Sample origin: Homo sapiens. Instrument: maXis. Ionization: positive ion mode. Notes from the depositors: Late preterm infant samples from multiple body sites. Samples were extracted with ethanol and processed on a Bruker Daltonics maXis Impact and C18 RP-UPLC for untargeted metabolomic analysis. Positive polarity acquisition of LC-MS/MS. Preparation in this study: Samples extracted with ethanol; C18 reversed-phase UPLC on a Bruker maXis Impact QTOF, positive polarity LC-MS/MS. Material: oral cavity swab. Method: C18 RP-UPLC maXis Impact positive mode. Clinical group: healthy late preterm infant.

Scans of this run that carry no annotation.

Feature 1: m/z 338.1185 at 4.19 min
# m/z|rel. int.
93.0728|467
99.0488|538
107.0918|580
121.1035|550
131.0892|592
133.1050|586
149.0598|662
151.1154|562
159.1245|544
161.1053|473
205.1266|893
215.0267|1000
217.1214|515
335.1922|450
338.1191|609

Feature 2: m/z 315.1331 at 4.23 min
# m/z|rel. int.
105.0373|399
106.0408|35
125.0646|24
127.1158|25
149.0646|1000
150.0683|115
155.1129|27
177.0975|35
203.1041|22
221.1133|24
247.0938|54

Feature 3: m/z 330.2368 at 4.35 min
# m/z|rel. int.
95.0886|69
105.0373|230
107.0890|39
121.1045|60
125.0638|313
127.1157|138
135.1199|85
145.1052|43
149.0645|1000
149.0997|63
150.0669|55
155.1113|37
163.1174|129
173.1028|62
179.1125|58
181.1287|132
183.1443|62
191.1129|149
209.1232|640
210.1253|88
277.1897|60
295.1993|81

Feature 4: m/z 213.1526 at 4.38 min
# m/z|rel. int.
77.0405|65
95.0525|91
105.0376|1000
105.0734|22
106.0405|128
131.0893|20
149.0642|417
150.0670|60

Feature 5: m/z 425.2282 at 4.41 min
# m/z|rel. int.
95.0899|59
99.0496|46
105.0377|59
105.0748|50
119.0899|55
123.0871|64
125.1042|49
137.0996|46
139.0769|46
143.0727|78
149.0979|46
183.1138|54
189.1172|62
209.0831|49
227.1346|81
235.1431|55
265.1142|67
283.0325|48
291.1169|59
423.2114|306
423.2518|306
425.2287|1000

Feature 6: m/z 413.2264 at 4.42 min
# m/z|rel. int.
97.0684|37
105.0355|41
107.0887|78
119.0886|49
123.0818|81
125.0999|58
131.0904|95
149.0679|41
149.1002|107
151.0845|39
157.0892|36
163.1161|47
215.0300|49
243.0710|42
257.0905|41
263.0835|45
291.1241|80
351.1528|139
411.1756|159
411.2115|79
411.2614|52
413.2263|1000

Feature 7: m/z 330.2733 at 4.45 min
# m/z|rel. int.
105.0367|422
109.1041|51
119.0912|46
121.1011|45
125.0640|51
130.9832|53
135.0849|50
144.1428|124
149.0647|1000
150.0674|46
150.9871|103
163.0841|46
168.9972|87
175.1175|51
184.1397|82
202.1537|50
209.0321|103
209.1228|56
212.9909|79
215.0285|62
235.1022|58
253.0213|80

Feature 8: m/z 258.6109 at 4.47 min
# m/z|rel. int.
81.0757|55
105.0365|1000
163.0797|297
164.0794|77
197.0178|86
215.0267|127

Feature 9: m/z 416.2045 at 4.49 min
# m/z|rel. int.
89.0623|40
99.0477|71
101.0284|21
105.0361|152
107.0881|25
123.0815|36
125.0994|23
135.0901|26
145.0529|71
145.1075|23
149.0639|1000
149.1016|33
150.0675|93
153.0946|26
163.1138|23
165.1297|25
189.0829|30
193.0896|42
209.1218|41
233.1095|80
414.3372|21

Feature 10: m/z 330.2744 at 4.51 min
# m/z|rel. int.
81.0728|56
93.0737|48
105.0373|428
106.0415|60
107.0888|50
123.0844|48
123.1204|83
125.0647|45
140.1483|64
149.0644|1000
149.0996|42
150.0667|55
150.9900|62
156.1795|53
158.1597|962
159.1606|123
169.0000|41
209.0336|82
215.0321|58
243.0690|40
253.0236|49
311.0668|53

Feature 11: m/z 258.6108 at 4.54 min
# m/z|rel. int.
77.0420|35
95.0530|54
105.0372|1000
106.0407|116
112.9947|23
131.0052|22
133.0216|38
151.0315|28
160.9955|117
163.0803|320
164.0843|37
179.0072|275
180.0104|30
191.0649|29
193.0212|23
197.0180|529
198.0210|50
211.0339|53
215.0289|842
216.0325|87
229.0446|50
233.0401|52

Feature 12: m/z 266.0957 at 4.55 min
# m/z|rel. int.
77.0413|65
95.0520|80
105.0372|1000
106.0416|75
130.9827|105
132.9773|51
146.9759|49
148.9939|173
150.9888|742
151.9903|48
163.0809|149
164.9710|44
168.9994|387
170.0010|53
187.0085|42
191.0201|77
208.9996|37
209.0315|330
212.9891|176
231.0017|57
235.0106|58
253.0236|301

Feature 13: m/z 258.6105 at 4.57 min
# m/z|rel. int.
77.0413|32
95.0517|43
105.0369|1000
106.0405|97
131.0057|23
151.0326|20
160.9960|81
163.0802|364
164.0837|57
179.0060|131
193.0222|34
197.0177|246
198.0193|25
209.0740|27
211.0342|25
215.0293|494
216.0309|22
233.0387|25

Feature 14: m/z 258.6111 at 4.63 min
# m/z|rel. int.
95.0521|30
105.0372|695
106.0403|70
112.9946|25
131.0050|27
149.0161|28
160.9963|128
163.0804|252
164.0839|39
173.0535|27
179.0072|331
180.0093|28
189.0499|35
191.0646|51
197.0182|639
198.0206|43
207.0589|32
209.0758|30
215.0291|1000
216.0325|85
233.0406|61

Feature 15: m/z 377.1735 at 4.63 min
# m/z|rel. int.
105.0371|223
145.0748|104
160.9964|90
173.0540|34
179.0070|201
191.0646|102
197.0181|410
197.0893|225
198.0214|31
206.0946|117
209.0744|108
215.0292|670
216.0326|54
233.0401|41
255.0611|48
258.1096|1000
259.1117|58
277.0837|88
295.0946|515
296.0974|61
313.1050|274
314.1099|40

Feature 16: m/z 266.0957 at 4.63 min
# m/z|rel. int.
105.0370|547
130.9828|75
132.9768|61
134.9924|68
148.9931|108
150.9888|1000
151.9903|105
163.0780|55
164.9660|57
168.9997|506
182.9790|62
187.0109|52
191.0210|93
194.9782|65
200.9902|58
205.0240|63
207.0385|74
209.0330|317
212.9910|352
213.9941|57
231.0015|145
253.0239|321

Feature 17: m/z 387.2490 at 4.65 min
# m/z|rel. int.
97.1042|165
105.0373|655
107.0881|136
125.1005|267
130.9826|79
150.9886|278
163.0801|302
168.9994|123
189.1181|100
197.0188|123
209.0305|364
212.9906|264
215.0285|147
235.0086|136
253.0224|1000
254.0245|86
266.0941|154
271.0318|118
293.0529|191
295.0419|81
311.0669|919
312.0688|153

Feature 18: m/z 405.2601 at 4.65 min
# m/z|rel. int.
81.0712|66
83.0890|152
97.1047|492
105.0375|177
107.0893|233
125.0990|798
135.0830|81
143.1112|140
153.0953|191
171.1071|357
189.1170|725
190.1218|63
215.0274|93
217.1495|1000
218.1556|77
227.1346|453
228.1352|125
245.1458|944
369.2342|98
387.2468|209
388.2597|67
403.1881|157

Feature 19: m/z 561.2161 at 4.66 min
# m/z|rel. int.
179.0062|172
197.0190|202
215.0301|443
255.0604|119
261.1161|401
277.0800|61
295.0929|622
313.1053|674
314.1061|119
315.1029|51
321.1758|261
322.1773|55
323.0898|1000
323.1519|56
323.1899|198
324.0948|117
325.0967|54
325.2057|61
341.0998|810
342.1041|106
353.2423|69
559.3380|52

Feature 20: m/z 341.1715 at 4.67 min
# m/z|rel. int.
105.0367|1000
109.0684|110
109.1069|87
123.0840|107
137.0998|76
140.9978|67
149.0640|256
149.1015|78
150.0671|72
150.9890|149
159.0696|69
159.0856|67
163.0803|753
164.0828|70
168.9992|145
191.0213|68
197.0139|106
209.0305|145
212.9881|113
215.0302|184
253.0226|130
269.1143|68

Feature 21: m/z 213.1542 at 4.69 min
# m/z|rel. int.
77.0432|115
79.0565|73
81.0732|98
83.0536|31
84.9627|34
91.0566|161
93.0721|127
95.0519|111
95.0879|53
97.0682|48
105.0371|1000
105.0759|36
106.0393|101
107.0905|93
131.0885|99
133.1064|88
135.1227|46
149.0639|455
150.0660|46
176.1550|31

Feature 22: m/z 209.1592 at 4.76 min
# m/z|rel. int.
77.0414|45
79.0566|34
91.0584|55
93.0724|32
95.0528|146
105.0368|1000
106.0399|98
123.0812|37
133.1044|40
149.0637|589
169.0812|36

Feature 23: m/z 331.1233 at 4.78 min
# m/z|rel. int.
81.0733|72
95.0529|38
95.0888|77
97.0692|34
105.0362|359
105.0736|34
106.0405|62
107.0877|36
119.0888|48
123.0822|66
123.1195|28
133.1030|30
135.0847|34
135.1198|56
137.1001|35
141.0957|45
149.0635|1000
149.0999|31
150.0649|73
197.0166|40
215.0289|57
331.1229|560

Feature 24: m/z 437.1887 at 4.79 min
# m/z|rel. int.
131.0878|24
133.1034|72
175.1163|213
176.1185|43
235.1389|380
236.1411|67
293.1475|20
317.1444|87
318.1454|29
377.1657|229
378.1734|46
434.2415|22
435.1730|1000
435.2460|134
435.2825|169
437.1852|132

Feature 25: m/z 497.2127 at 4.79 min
# m/z|rel. int.
117.0735|36
131.0898|26
133.1043|22
175.1165|48
259.1001|1000
260.1042|163
261.1154|677
262.1189|117
317.1434|48
377.1669|92
378.1730|25
437.1898|128
438.1921|37
495.2672|21
495.3104|25
497.2128|147

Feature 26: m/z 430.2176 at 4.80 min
# m/z|rel. int.
83.0891|63
97.1039|280
105.0359|37
107.0885|102
109.1050|55
125.0996|646
126.1027|51
133.1036|38
135.0836|59
143.1104|37
149.0625|110
153.0944|94
171.1058|383
175.1175|97
189.1171|615
227.1334|976
228.1350|62
235.1365|81
245.1437|1000
246.1490|54
397.2302|131
415.2409|154

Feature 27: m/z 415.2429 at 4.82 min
# m/z|rel. int.
81.0735|44
83.0882|227
97.1039|563
105.0345|49
107.0878|194
109.1036|31
111.0814|38
123.0821|36
125.0989|1000
126.1028|87
131.0875|41
135.0832|116
143.1087|38
149.0637|38
153.0943|73
171.1065|260
189.1171|354
227.1327|255
228.1377|34
245.0784|43
261.1167|109
415.2405|377

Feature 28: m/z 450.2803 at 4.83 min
# m/z|rel. int.
97.1052|334
107.0879|73
125.0997|392
135.0859|86
145.1051|59
163.0785|57
171.1061|344
172.1113|59
189.1158|489
227.1337|869
228.1370|121
233.0845|134
245.1450|1000
246.1469|107
263.0823|57
267.1280|65
333.1728|98
397.2348|160
415.2432|212
416.2450|57
447.2473|145
448.2531|128

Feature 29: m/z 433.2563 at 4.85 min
# m/z|rel. int.
97.1041|289
107.0882|116
119.0877|74
125.0991|535
126.1032|81
135.0844|75
153.0934|81
171.1053|451
175.1151|63
189.1159|522
190.1214|100
215.0283|94
227.1325|1000
228.1378|160
235.1392|64
245.1442|727
246.1470|98
397.2302|176
415.2431|281
431.2171|112
431.2517|103
431.3050|69

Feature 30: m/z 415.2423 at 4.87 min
# m/z|rel. int.
81.0734|74
83.0515|35
83.0882|202
91.0569|57
97.1037|690
98.1072|52
107.0887|235
125.0990|1000
126.1010|63
135.0831|159
143.1122|78
153.0952|118
171.1059|359
189.1163|478
190.1202|79
227.1328|545
228.1374|77
245.1416|41
261.1156|50
301.1048|47
397.2338|75
415.2422|373

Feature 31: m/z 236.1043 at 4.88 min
# m/z|rel. int.
79.0577|59
95.0512|55
105.0363|1000
105.0727|60
107.0887|54
149.0136|74
153.0265|113
163.0802|219
167.0270|81
171.0382|273
175.0312|69
183.0361|102
189.0479|602
190.0535|63
199.0670|72
201.0482|190
207.0599|195
209.0536|223
215.0626|70
227.0651|596
228.0663|96
233.0757|90

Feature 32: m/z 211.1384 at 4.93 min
# m/z|rel. int.
77.0421|82
79.0571|59
81.0362|29
81.0731|36
83.0525|32
95.0515|124
105.0361|1000
105.0722|85
106.0405|79
107.0507|33
119.0862|27
129.0734|28
149.0632|465
150.0667|59

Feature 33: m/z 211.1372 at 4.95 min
# m/z|rel. int.
77.0423|77
91.0562|30
93.0733|30
95.0525|145
105.0364|1000
105.0730|27
106.0417|35
107.0883|27
149.0629|438
150.0661|57

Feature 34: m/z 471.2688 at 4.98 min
# m/z|rel. int.
111.0463|97
111.0843|77
123.0835|79
125.0998|124
145.1017|80
149.0644|99
153.1317|108
163.1157|163
171.1113|86
181.1272|229
191.1116|104
209.1184|134
227.1344|175
233.0829|404
261.1155|1000
262.1212|201
273.1093|74
285.1119|90
468.2451|81
468.2724|80
469.2856|77
471.2627|135

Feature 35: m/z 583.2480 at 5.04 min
# m/z|rel. int.
143.0894|184
155.0908|52
159.1210|54
183.1202|65
201.1330|263
202.1357|62
283.1354|95
343.1623|101
344.1678|50
387.2131|126
388.2140|51
403.1800|239
404.1781|42
463.2018|349
464.2054|109
523.2274|706
524.2299|205
525.2326|44
580.3599|86
581.3255|61
581.3686|105
583.2484|1000

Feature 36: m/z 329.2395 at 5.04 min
# m/z|rel. int.
95.0882|76
105.0352|311
105.0737|67
107.0881|70
109.1034|114
121.0671|56
121.1049|185
123.0844|61
125.0996|71
133.1055|68
135.1200|47
139.1147|95
145.1067|56
149.0627|1000
157.1249|59
161.1355|55
163.1163|61
167.1104|56
171.1140|47
173.1221|89
275.2097|59
293.2174|68

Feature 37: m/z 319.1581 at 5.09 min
# m/z|rel. int.
81.0733|37
105.0356|34
107.0864|59
131.0862|49
149.0605|45
150.0668|50
151.0701|37
197.1182|177
215.0281|62
227.0631|40
317.1811|39
319.1581|1000

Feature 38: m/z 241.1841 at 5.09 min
# m/z|rel. int.
79.0574|30
95.0506|114
95.0873|24
99.0446|26
105.0356|1000
106.0420|55
107.0906|24
123.0476|28
123.0815|27
163.0786|237
164.0820|63

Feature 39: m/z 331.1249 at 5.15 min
# m/z|rel. int.
95.0879|24
105.0359|268
113.0617|22
121.0311|893
122.0355|61
149.0627|1000
150.0664|95
165.0578|902
166.0620|85

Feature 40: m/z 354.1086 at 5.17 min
# m/z|rel. int.
95.0852|378
105.0373|441
109.0660|518
119.0869|432
123.0836|342
133.0679|441
135.0789|486
147.0843|504
149.0641|378
159.0806|419
160.9970|369
179.0048|437
183.1197|351
197.0141|635
215.0294|419
352.2252|1000

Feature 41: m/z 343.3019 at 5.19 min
# m/z|rel. int.
105.0358|114
109.1036|25
163.0784|74
183.1778|61
240.2368|1000
241.2404|127

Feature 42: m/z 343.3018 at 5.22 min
# m/z|rel. int.
95.0874|36
105.0360|171
109.1022|28
163.0786|143
183.1762|44
240.2366|1000
241.2400|175
242.2419|29

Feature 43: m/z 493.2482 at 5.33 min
# m/z|rel. int.
105.0738|55
149.0614|64
151.0791|74
153.0945|65
155.1102|65
163.0778|106
179.0035|65
215.0265|91
249.1182|67
249.1515|75
261.1141|77
265.1455|82
277.1808|95
285.0724|75
289.1341|94
305.1436|63
351.1822|54
490.2553|77
490.2867|73
490.3547|56
491.2798|375
493.2494|1000

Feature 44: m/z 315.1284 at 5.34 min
# m/z|rel. int.
95.0876|32
105.0354|412
105.0696|21
106.0387|20
119.0880|22
123.0830|21
123.1177|35
149.0621|1000
150.0639|104

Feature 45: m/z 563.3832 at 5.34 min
# m/z|rel. int.
125.0997|35
157.0856|36
171.1039|29
227.1294|94
228.1348|31
231.1268|36
245.1393|30
261.1144|107
265.1457|34
269.1456|34
277.1843|35
295.0915|31
321.1835|27
323.1911|51
325.2073|29
337.1075|34
369.2316|28
371.2127|45
385.3168|52
401.2213|38
561.3513|272
563.3816|1000

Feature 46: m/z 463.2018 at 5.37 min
# m/z|rel. int.
93.0713|16
95.0520|12
125.0999|16
133.1048|11
139.1157|18
149.0630|29
149.0974|19
191.1101|12
227.1286|12
233.0852|45
241.1483|15
245.1447|12
249.1181|14
255.1732|11
261.1159|13
347.1170|249
348.1205|56
417.1574|13
443.2632|13
461.2528|50
461.2971|63
463.2027|1000

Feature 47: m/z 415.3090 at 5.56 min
# m/z|rel. int.
107.0869|18
119.0874|71
121.0995|21
135.0804|25
149.0636|20
155.1068|22
221.0829|17
341.1759|17
386.2009|18
389.2245|16
413.2940|109
415.3075|1000

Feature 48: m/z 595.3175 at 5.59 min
# m/z|rel. int.
97.1016|62
149.0995|58
151.1137|62
209.0798|175
227.1300|68
279.1585|183
307.0987|128
308.1004|90
335.1884|86
337.1110|122
351.1813|69
353.2009|70
369.2019|69
407.2108|84
409.2263|198
435.2058|92
591.4176|55
592.3299|155
592.4204|639
593.3376|423
593.3920|180
595.3177|1000

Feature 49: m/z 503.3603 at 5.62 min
# m/z|rel. int.
123.0833|18
125.0992|20
133.1021|19
138.1030|15
149.1003|23
163.0786|14
193.1251|14
245.0723|18
251.1697|15
261.1124|50
262.1181|30
267.1602|19
347.2079|14
369.1999|15
399.1548|17
501.2438|26
501.2907|60
501.3405|63
503.3624|1000

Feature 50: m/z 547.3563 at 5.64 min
# m/z|rel. int.
97.1035|92
125.0987|333
149.0624|95
153.0944|113
171.1078|115
189.1149|267
193.1227|92
217.1448|87
227.1297|212
233.0817|376
245.1411|144
261.1122|95
307.1939|116
333.2095|104
335.2276|293
337.1086|1000
338.1108|253
359.2464|124
387.2440|254
529.3401|92
544.3077|88
545.3570|604

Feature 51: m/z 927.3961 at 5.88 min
# m/z|rel. int.
305.1928|18
306.1950|10
365.2159|46
366.2150|17
425.2357|24
426.2422|20
567.2641|10
613.3052|9
627.2742|12
687.3060|21
688.3233|9
747.3292|21
748.3318|14
807.3548|76
808.3543|36
809.3661|13
867.2949|13
867.3719|221
868.3732|115
869.3737|42
925.3831|9
927.3951|1000

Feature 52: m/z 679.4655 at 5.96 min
# m/z|rel. int.
163.0788|14
211.0974|12
245.0489|14
335.2235|53
336.2201|23
337.1079|104
337.2031|18
337.2369|22
338.1114|14
365.1387|214
365.2331|42
366.1439|36
367.1599|27
367.2107|104
368.2181|15
369.1733|15
369.2011|15
381.1360|22
385.1914|16
677.3898|36
677.4468|71
679.4670|1000

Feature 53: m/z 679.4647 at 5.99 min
# m/z|rel. int.
149.0615|179
283.0272|95
337.1068|719
338.1084|186
343.0319|49
349.1457|49
351.1628|57
363.1747|41
363.2137|75
365.1395|1000
365.1982|115
365.2282|146
366.1443|219
367.1577|123
367.2122|96
369.1754|58
385.1703|48
387.0562|53
635.2087|78
636.2051|56
677.4479|92
679.4662|759

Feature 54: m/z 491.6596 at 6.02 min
# m/z|rel. int.
105.0346|402
106.0382|31
149.0608|620
150.0641|69
179.0026|36
184.0745|72
197.0137|68
215.0241|110
267.0560|58
273.0792|26
285.0662|90
334.0990|1000
335.1021|118
336.0957|23
345.0667|36
371.0831|126
372.0866|24
389.0933|94
475.1100|287
476.1140|80

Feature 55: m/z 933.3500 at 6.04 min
# m/z|rel. int.
469.0509|81
619.2304|1000
620.2338|343
621.2326|98
622.2331|23
637.2399|106
638.2441|34

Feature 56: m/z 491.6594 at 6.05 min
# m/z|rel. int.
105.0347|474
106.0382|34
149.0609|719
150.0645|74
179.0032|38
197.0137|79
215.0241|137
267.0558|70
273.0796|29
285.0663|110
334.0992|1000
335.1019|115
336.0960|21
345.0670|42
371.0827|128
372.0864|23
389.0935|113
390.0975|20
475.1102|307
476.1136|77

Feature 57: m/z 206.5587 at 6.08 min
# m/z|rel. int.
77.0411|275
95.0505|296
105.0363|1000
106.0384|115
117.0021|63
150.9866|533
160.9925|271
168.9962|109
179.0026|438
197.0132|921
198.0151|81

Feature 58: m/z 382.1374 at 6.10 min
# m/z|rel. int.
105.0359|130
135.0828|97
149.0617|283
153.0932|106
165.0923|225
217.0710|107
355.2249|141
357.2524|107
373.2262|366
382.1365|1000

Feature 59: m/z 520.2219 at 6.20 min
# m/z|rel. int.
99.0447|37
105.0344|101
149.0607|1000
150.0634|108
184.0741|460
185.0773|27
193.0871|77
337.1316|42

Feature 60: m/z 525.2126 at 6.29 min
# m/z|rel. int.
105.0340|38
127.1105|36
149.0617|34
149.0967|39
157.0847|145
189.0165|42
247.0881|34
253.1442|36
261.1110|251
262.1127|43
305.1006|203
306.1061|47
337.2748|44
338.2796|29
339.2923|33
403.1776|90
404.1794|32
409.1294|130
410.1327|38
523.2950|39
523.3314|46
525.2127|1000

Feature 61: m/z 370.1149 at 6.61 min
# m/z|rel. int.
77.0412|37
95.0500|52
105.0340|1000
106.0384|90
130.9787|26
148.9889|36
150.9857|88
163.0755|387
164.0803|62
168.9950|26
191.0183|22
209.0272|126
212.9848|40
230.9961|21
235.0062|43
237.0069|23
253.0159|159
254.0222|22
357.0419|30

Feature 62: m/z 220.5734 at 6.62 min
# m/z|rel. int.
77.0400|136
81.0345|51
95.0490|146
105.0350|1000
106.0372|85
117.0011|47
132.9750|58
148.9878|83
150.9846|596
151.9875|54
154.9772|32
160.9896|68
168.9942|387
169.9969|45
179.0027|215
187.0065|43
197.0119|379
198.0162|79
200.9840|32
212.9856|65
215.0230|745
216.0272|62

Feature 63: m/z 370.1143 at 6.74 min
# m/z|rel. int.
95.0495|32
105.0339|1000
106.0372|70
150.9846|35
163.0757|465
164.0792|48
209.0251|55
212.9847|26
235.0065|21
253.0158|100
311.0582|23
317.0115|21
357.0410|27
